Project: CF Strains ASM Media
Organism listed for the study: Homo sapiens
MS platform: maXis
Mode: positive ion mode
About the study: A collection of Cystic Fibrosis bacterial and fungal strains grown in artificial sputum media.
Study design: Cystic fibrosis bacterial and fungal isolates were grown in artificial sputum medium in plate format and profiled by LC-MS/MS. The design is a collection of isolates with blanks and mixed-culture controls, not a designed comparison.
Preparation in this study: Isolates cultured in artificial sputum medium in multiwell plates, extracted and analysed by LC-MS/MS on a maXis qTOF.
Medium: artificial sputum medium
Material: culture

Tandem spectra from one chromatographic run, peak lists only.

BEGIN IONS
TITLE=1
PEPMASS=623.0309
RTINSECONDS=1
125.9899 12
151.9512 11
166.7908 11
186.9578 10
227.0112 11
289.9425 12
291.9369 20
296.9389 8
308.9416 14
311.9423 9
331.9557 13
333.0087 10
336.9482 9
351.9559 10
393.9687 31
395.9660 10
413.9814 22
415.9716 47
455.9873 32
457.9774 23
475.9977 15
477.9903 32
540.0029 100
541.0159 13
558.0250 55
560.0292 13
618.8684 11
623.0337 65
END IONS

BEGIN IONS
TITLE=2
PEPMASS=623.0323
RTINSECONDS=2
164.1597 11
248.9717 12
250.9108 17
274.9326 13
289.9435 19
291.9384 18
324.3346 11
331.9562 15
333.9508 16
351.9655 20
352.9473 15
366.1675 14
393.9713 24
413.9746 20
415.9675 15
416.9474 16
455.9891 21
457.0054 18
457.9819 22
465.3253 13
475.9898 27
477.9909 41
495.9008 11
540.0037 100
542.0067 20
558.0143 47
563.7023 13
623.0330 66
END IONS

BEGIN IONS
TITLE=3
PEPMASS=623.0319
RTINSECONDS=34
81.0462 20
167.9429 16
246.2845 14
249.8987 13
269.9482 13
290.9276 12
331.9526 22
333.9471 15
351.9615 21
373.9558 10
393.9742 34
394.0235 15
413.9845 25
415.0359 16
415.9705 22
418.6845 18
455.9909 26
457.9780 22
475.9939 15
477.9909 35
478.9772 11
540.0065 100
541.0176 21
558.0098 54
560.0171 12
602.0098 15
621.4920 15
623.0340 93
END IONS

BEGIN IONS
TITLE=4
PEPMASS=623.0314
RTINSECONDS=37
103.0217 15
167.9457 10
184.9943 10
206.9702 15
253.7623 11
274.9262 10
285.9449 8
292.9308 9
331.9559 14
333.9517 8
351.9563 14
354.9565 9
391.9741 10
413.9820 7
415.9751 20
455.9850 20
475.9929 24
477.9906 40
478.9671 8
518.0169 7
540.0084 100
541.0138 13
558.0186 24
623.0283 83
END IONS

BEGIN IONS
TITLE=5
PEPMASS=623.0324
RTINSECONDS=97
125.9906 20
145.0120 16
204.9729 18
208.9682 14
250.9486 16
289.9223 16
331.9537 19
371.9706 17
372.9505 16
373.9593 20
393.9688 39
395.9618 23
413.9790 19
415.9668 29
416.9644 16
429.9947 15
444.7231 14
455.9851 41
475.9963 32
476.9994 16
477.9902 90
501.8505 15
504.1956 15
518.0099 14
540.0067 95
540.0727 18
558.0162 33
623.0273 100
END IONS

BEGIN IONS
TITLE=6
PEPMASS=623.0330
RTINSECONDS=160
159.0778 18
168.0012 16
198.0878 16
223.9816 19
228.0188 23
255.0432 20
282.8814 19
290.0069 18
292.9834 24
336.9565 30
341.0153 18
348.6711 16
386.1013 17
391.9865 34
393.9744 20
394.9991 20
413.9743 22
414.8055 16
454.8705 26
455.9861 16
476.0188 17
477.9901 80
517.9873 17
540.0047 66
541.0154 16
548.7148 19
558.0162 52
623.0297 100
END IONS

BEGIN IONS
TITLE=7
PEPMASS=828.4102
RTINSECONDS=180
86.1124 23
213.1672 11
216.1057 13
242.1428 13
244.1524 11
258.1061 14
313.0819 12
422.0349 12
442.2002 12
453.0872 12
460.2236 15
471.1752 12
471.8183 12
474.8543 12
488.1989 100
489.2006 23
490.2015 13
518.1036 12
562.2589 12
587.2683 28
603.5017 11
644.9919 12
683.4941 11
687.2983 12
707.6725 12
730.7335 12
825.3725 14
826.4236 14
END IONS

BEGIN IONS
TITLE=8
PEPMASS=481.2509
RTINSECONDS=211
84.0898 11
88.0416 11
104.0472 9
112.0844 13
129.0623 11
130.0725 13
136.9850 11
140.0451 12
146.0936 10
185.0105 11
201.1124 11
206.0846 9
229.1037 12
240.0882 11
245.0790 10
250.1840 13
252.1218 100
253.1240 28
256.9132 10
267.1388 10
274.0838 11
276.1020 10
286.0867 10
289.0869 9
331.2592 10
332.8965 13
380.1561 12
402.1146 11
END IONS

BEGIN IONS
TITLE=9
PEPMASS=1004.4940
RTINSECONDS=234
280.1364 14
326.1658 40
344.1758 13
399.2019 13
427.2126 14
436.9059 14
441.2335 100
442.2317 35
442.2406 29
451.1923 16
537.2828 15
546.2520 25
564.2649 54
565.2609 17
663.3252 14
717.6918 15
730.6423 15
772.3697 14
784.4044 14
795.6179 15
812.0293 13
847.9344 12
871.4182 26
889.4291 24
890.4381 36
903.1291 14
943.9968 18
1004.5017 25
END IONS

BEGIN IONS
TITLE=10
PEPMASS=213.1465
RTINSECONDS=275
81.0696 8
93.0615 12
104.0634 18
115.0671 5
120.0422 13
130.0640 40
131.0592 13
133.0515 8
136.1256 14
137.9103 5
144.0800 7
146.0624 9
155.0669 15
156.0636 5
157.0768 14
158.0602 23
159.0683 100
160.0751 12
168.0668 5
169.0716 11
170.0440 7
172.0733 14
173.0851 9
184.0770 34
185.0635 11
186.0585 10
196.0619 7
211.0915 8
END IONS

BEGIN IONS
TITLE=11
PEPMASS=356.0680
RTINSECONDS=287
66.9384 11
110.0628 14
140.1393 14
166.1320 12
173.0748 10
179.0602 16
183.0555 12
200.0512 10
207.0542 100
208.0604 20
209.0977 12
219.0229 12
225.0656 33
226.0660 14
237.0364 31
244.0471 11
253.0451 92
255.0455 26
259.1838 11
262.0495 13
273.0538 18
273.1177 13
274.0614 12
287.0493 13
290.0410 10
295.0594 15
302.9686 11
317.0459 13
END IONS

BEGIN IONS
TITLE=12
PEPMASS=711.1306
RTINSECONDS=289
64.0064 13
191.1058 14
207.0537 92
208.0556 15
225.0658 100
225.1196 15
226.0684 30
230.7557 16
255.0500 14
263.0127 24
265.0152 12
273.0512 25
295.0663 14
298.1817 13
299.0443 29
316.9492 15
317.0453 37
375.2732 19
378.9945 16
393.0463 30
433.0756 13
435.1031 13
446.0743 13
470.5461 12
487.0701 20
488.1499 12
497.2658 13
506.0769 21
END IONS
